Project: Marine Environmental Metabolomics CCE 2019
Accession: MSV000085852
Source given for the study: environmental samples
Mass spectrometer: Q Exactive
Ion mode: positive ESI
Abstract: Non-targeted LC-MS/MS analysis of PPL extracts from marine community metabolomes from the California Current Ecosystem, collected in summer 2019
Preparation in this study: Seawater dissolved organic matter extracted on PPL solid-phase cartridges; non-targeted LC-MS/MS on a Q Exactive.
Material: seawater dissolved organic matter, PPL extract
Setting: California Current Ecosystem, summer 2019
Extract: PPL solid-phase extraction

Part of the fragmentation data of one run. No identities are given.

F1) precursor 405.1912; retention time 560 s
405.1877 100
253.1228 44
327.1594 43
267.1389 39
119.0857 38
373.1645 38
107.0860 38
109.0653 36
313.1438 35
285.1489 33

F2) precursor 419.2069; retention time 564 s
419.2119 100
327.1593 45
145.1016 43
281.1532 42
341.1746 39
107.0861 38
119.0858 38
387.1819 36
309.1487 35
93.0705 33

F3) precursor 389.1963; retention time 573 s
389.1949 100
311.1646 46
357.1707 42
329.1755 40
297.1488 33
255.1378 32
251.1439 31
237.1285 30
269.1536 28
333.1366 28

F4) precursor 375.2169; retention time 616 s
375.2213 100
343.1910 89
283.1695 68
315.1961 57
283.1335 56
311.1643 56
157.1012 53
269.1540 51
133.1014 50
297.1855 47

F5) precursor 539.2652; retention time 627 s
539.2624 100
107.0859 13
184.0731 11
121.1012 11
109.0650 11
133.1012 10
145.1011 10
95.0857 10
149.0960 9
109.1013 9
